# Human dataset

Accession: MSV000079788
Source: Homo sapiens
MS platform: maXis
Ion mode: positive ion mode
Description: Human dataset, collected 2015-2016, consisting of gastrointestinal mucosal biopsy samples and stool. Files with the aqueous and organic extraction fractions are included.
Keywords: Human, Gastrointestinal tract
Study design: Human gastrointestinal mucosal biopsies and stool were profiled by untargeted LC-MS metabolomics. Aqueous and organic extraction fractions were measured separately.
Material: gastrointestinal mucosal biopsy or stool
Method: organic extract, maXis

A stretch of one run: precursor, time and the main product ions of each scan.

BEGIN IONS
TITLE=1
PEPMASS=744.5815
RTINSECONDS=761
109.105 75
121.106 31
123.122 49
125.006 38
135.123 49
137.141 20
149.138 22
163.156 24
184.080 969
185.084 66
247.252 40
265.261 125
266.268 35
306.294 24
308.308 77
337.286 26
339.299 36
603.556 999
604.559 527
605.560 99
606.559 33
742.597 31
END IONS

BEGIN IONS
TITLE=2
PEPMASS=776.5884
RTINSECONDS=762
131.092 127
133.106 83
143.087 73
145.109 93
149.135 83
157.107 66
172.129 87
180.045 80
184.080 512
185.083 137
294.326 65
307.312 107
312.333 67
385.288 999
386.291 308
392.309 246
393.308 140
508.291 124
635.565 110
773.617 81
774.565 95
774.624 77
END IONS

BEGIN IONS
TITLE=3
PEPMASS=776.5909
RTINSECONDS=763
113.067 48
119.093 52
121.105 51
133.106 96
135.122 96
145.107 56
159.127 54
171.122 52
173.139 63
184.082 433
294.326 116
307.313 149
354.294 48
385.289 999
386.292 180
387.296 68
392.308 186
393.311 112
466.353 45
597.517 45
635.561 92
721.493 47
END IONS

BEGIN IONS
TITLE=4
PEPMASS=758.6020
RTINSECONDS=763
46.986 18
60.040 28
104.112 43
125.004 37
162.958 21
167.172 21
181.058 20
184.047 21
184.081 999
185.085 105
332.325 19
333.151 19
482.232 19
496.364 27
503.350 21
577.543 106
578.547 31
703.458 21
717.478 17
755.496 21
755.643 22
758.595 48
END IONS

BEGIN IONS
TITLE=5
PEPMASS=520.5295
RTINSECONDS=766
61.916 83
111.123 86
124.088 94
138.094 99
165.176 106
203.029 88
236.247 81
252.280 261
255.147 86
261.110 95
264.278 999
265.253 83
265.287 150
266.284 85
282.289 320
295.184 81
301.028 86
303.247 80
474.411 85
505.529 92
517.383 83
517.474 81
END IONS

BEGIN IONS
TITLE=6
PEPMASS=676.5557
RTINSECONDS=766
109.104 92
135.119 54
141.053 55
172.115 54
181.168 50
197.088 52
221.241 55
239.251 65
266.297 99
279.283 108
280.278 53
298.289 58
307.328 48
309.363 60
313.285 999
314.295 131
364.279 77
403.710 48
631.522 54
673.586 68
674.515 63
674.602 52
END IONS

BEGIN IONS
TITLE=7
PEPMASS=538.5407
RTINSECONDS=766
211.214 13
236.248 10
252.280 140
253.282 20
256.272 40
264.280 999
265.283 247
266.285 36
282.290 172
283.295 27
490.522 15
502.523 12
520.527 25
521.535 18
END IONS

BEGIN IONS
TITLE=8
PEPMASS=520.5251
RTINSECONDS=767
131.087 25
137.135 30
155.076 28
180.057 28
184.087 59
193.093 29
196.024 35
211.209 51
212.924 32
215.143 38
252.275 119
253.280 30
264.277 999
264.781 36
265.092 33
265.281 318
266.283 38
282.288 207
283.290 38
287.145 26
481.293 26
505.353 31
END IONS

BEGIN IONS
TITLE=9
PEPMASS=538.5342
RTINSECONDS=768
236.246 19
252.276 108
253.280 25
256.271 32
264.277 999
265.280 186
266.285 18
282.288 191
283.292 41
520.524 34
521.526 12
END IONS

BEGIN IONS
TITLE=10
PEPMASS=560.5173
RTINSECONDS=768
119.051 59
124.096 72
148.097 97
158.969 49
179.149 46
227.182 42
240.917 41
253.094 60
309.121 52
335.244 42
403.965 68
407.914 44
411.402 58
449.416 52
478.823 47
505.527 45
514.555 49
515.448 41
517.445 59
520.311 53
558.479 89
560.521 999
END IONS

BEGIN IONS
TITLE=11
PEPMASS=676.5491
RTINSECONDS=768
98.988 64
107.090 53
109.098 70
123.123 57
133.068 62
173.163 72
257.255 59
266.289 134
279.275 151
282.287 57
289.193 59
306.986 54
313.282 999
314.289 245
315.289 59
363.241 55
364.268 249
365.272 55
535.523 128
558.034 61
641.602 59
674.484 56
END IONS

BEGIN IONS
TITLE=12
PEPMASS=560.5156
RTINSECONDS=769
95.089 92
125.063 72
138.031 106
186.225 135
214.262 97
261.121 80
281.083 82
309.123 79
309.861 93
352.354 80
360.196 86
374.120 73
431.063 84
471.447 67
473.447 77
491.298 97
504.523 186
541.449 82
542.490 70
557.421 103
557.501 116
560.516 999
END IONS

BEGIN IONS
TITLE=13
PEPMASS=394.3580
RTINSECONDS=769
94.066 68
98.977 68
127.103 95
134.099 231
148.089 69
150.028 86
171.002 78
173.018 67
188.908 67
200.116 81
239.071 65
252.189 65
257.163 74
267.133 71
271.125 68
277.131 67
302.253 74
315.169 86
346.147 76
351.251 72
373.194 79
394.358 999
END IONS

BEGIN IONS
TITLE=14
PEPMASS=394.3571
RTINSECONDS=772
133.090 100
134.097 206
149.027 109
149.080 119
157.107 100
172.021 110
189.010 110
191.109 109
199.102 139
215.061 100
215.084 107
223.158 103
223.211 96
233.137 94
237.122 129
283.230 103
286.151 98
291.173 101
349.244 94
352.172 103
392.220 159
394.355 999
END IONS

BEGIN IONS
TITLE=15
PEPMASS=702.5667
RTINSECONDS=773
95.092 62
109.104 125
184.077 72
191.181 70
265.255 80
266.290 113
279.272 145
279.298 58
280.278 75
302.116 59
313.285 124
314.287 76
337.287 111
338.289 123
339.300 999
340.303 261
341.302 71
364.276 213
365.276 77
388.209 71
561.537 65
702.572 69
END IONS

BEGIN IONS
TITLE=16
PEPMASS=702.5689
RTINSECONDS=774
97.066 81
120.970 56
149.135 85
156.017 51
177.173 56
184.084 77
237.228 65
261.263 61
265.263 114
266.295 97
279.282 72
313.286 123
338.293 83
339.300 999
340.304 232
364.274 299
438.316 104
561.547 113
562.551 76
589.330 84
601.529 59
644.380 53
END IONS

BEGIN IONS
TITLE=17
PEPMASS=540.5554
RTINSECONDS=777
95.091 80
109.105 85
211.146 54
238.260 56
240.276 68
252.280 64
254.293 138
255.300 69
256.275 417
257.277 98
264.279 404
265.281 100
266.295 693
267.299 99
282.293 74
284.307 830
285.311 255
302.312 165
504.536 99
505.529 69
522.543 999
523.547 454
END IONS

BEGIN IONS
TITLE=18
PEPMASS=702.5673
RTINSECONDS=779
97.071 31
121.105 40
135.120 51
149.139 44
179.188 33
261.263 53
265.263 61
266.291 47
279.279 143
292.310 50
308.309 31
311.269 71
313.282 111
337.286 43
339.302 999
340.306 217
364.271 123
365.280 49
420.302 46
559.516 31
561.544 41
562.550 69
END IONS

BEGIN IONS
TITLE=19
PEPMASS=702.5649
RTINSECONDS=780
95.087 43
109.102 40
121.104 67
123.121 40
135.122 94
149.135 43
163.152 43
247.248 41
265.261 46
266.295 75
267.294 54
279.278 200
308.304 51
311.261 36
313.281 73
339.300 999
340.305 179
341.305 56
364.272 167
438.312 75
561.539 92
562.540 46
END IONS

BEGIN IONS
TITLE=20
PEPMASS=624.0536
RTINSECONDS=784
247.941 11
267.948 12
289.953 12
309.962 13
331.963 16
351.970 22
353.970 13
373.974 12
393.980 43
413.990 18
415.985 20
455.999 49
457.998 12
476.008 41
478.001 63
540.021 153
541.025 21
558.031 51
559.038 14
622.047 999
622.128 24
624.051 43
END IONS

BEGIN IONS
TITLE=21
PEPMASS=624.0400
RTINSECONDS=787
248.984 12
274.932 13
291.942 12
329.961 16
331.956 21
351.962 29
353.960 12
373.968 11
393.975 48
395.974 14
413.978 21
415.974 18
455.989 21
457.988 11
475.998 39
477.994 72
478.997 17
540.011 133
541.013 22
558.022 38
622.035 999
624.039 39
END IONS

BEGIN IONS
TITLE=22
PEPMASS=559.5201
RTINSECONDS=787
123.119 48
133.056 71
147.077 50
236.932 68
266.259 45
296.319 57
309.324 55
320.278 65
355.279 50
374.710 43
384.325 41
396.433 51
415.394 48
461.239 41
470.404 38
493.225 40
508.451 101
519.253 48
526.463 92
527.479 37
557.451 54
559.520 999
END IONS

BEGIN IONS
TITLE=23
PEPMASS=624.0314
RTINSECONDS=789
269.940 15
274.930 13
289.939 19
309.951 11
331.952 33
349.964 12
351.959 21
352.947 13
373.962 11
393.969 50
413.979 27
415.970 26
455.985 32
475.988 28
477.988 81
478.983 15
540.005 150
541.004 12
558.015 41
622.028 999
622.138 12
624.030 24
END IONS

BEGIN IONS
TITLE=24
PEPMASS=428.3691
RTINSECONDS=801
81.952 53
123.074 49
148.057 57
149.091 46
165.047 56
165.087 44
185.006 42
191.101 40
201.008 44
208.961 47
211.064 44
225.100 37
232.153 45
255.045 39
317.096 53
324.150 41
338.148 52
341.122 56
384.909 52
412.342 52
426.378 39
428.369 999
END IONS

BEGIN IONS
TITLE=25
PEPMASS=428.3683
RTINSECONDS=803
90.902 49
112.108 45
135.076 41
145.094 43
147.004 44
149.097 39
165.081 49
184.063 49
185.119 52
199.020 41
222.095 48
242.196 39
275.176 54
316.169 38
332.133 38
333.246 40
367.983 62
385.220 45
409.177 43
412.337 43
426.263 44
428.371 999
END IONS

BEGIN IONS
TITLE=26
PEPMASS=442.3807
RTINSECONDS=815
108.074 83
158.050 81
197.105 89
208.095 118
221.086 106
241.026 64
241.962 79
246.172 83
327.209 96
328.217 96
333.209 83
342.287 118
354.171 62
373.211 69
395.197 93
398.329 116
403.239 87
439.475 75
440.229 98
440.317 69
440.480 87
442.382 999
END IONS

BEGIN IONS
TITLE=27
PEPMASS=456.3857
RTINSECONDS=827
163.133 76
176.998 61
179.114 128
181.080 72
187.930 126
202.001 65
210.179 65
220.050 74
261.090 82
281.099 82
286.991 72
300.198 72
329.997 61
343.202 85
379.710 80
391.832 124
426.153 107
432.111 83
444.244 93
456.386 999
END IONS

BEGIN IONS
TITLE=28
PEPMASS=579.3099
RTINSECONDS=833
115.051 126
151.066 140
164.919 79
304.993 101
315.139 71
336.302 77
350.032 71
374.236 83
421.201 71
427.376 103
451.275 120
486.932 67
493.197 122
508.988 81
513.289 107
515.295 79
533.281 83
576.354 107
577.304 91
577.360 150
577.478 105
579.308 999
END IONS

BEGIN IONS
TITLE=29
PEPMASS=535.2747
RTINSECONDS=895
122.021 83
203.049 91
209.800 77
215.052 85
226.875 99
233.054 79
271.118 108
283.059 89
301.180 79
381.784 87
402.996 95
426.763 106
431.251 81
441.381 85
445.240 120
453.731 91
467.080 93
533.271 87
533.339 152
533.385 122
533.430 89
535.274 999
END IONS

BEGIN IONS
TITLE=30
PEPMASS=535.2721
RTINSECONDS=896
158.945 112
170.037 90
183.047 105
184.100 83
248.093 78
264.123 83
268.121 99
269.790 92
297.068 105
301.117 96
328.139 72
338.159 114
343.196 92
354.766 72
397.195 81
429.250 69
486.224 72
532.337 161
533.278 89
533.443 76
533.512 70
535.269 999
END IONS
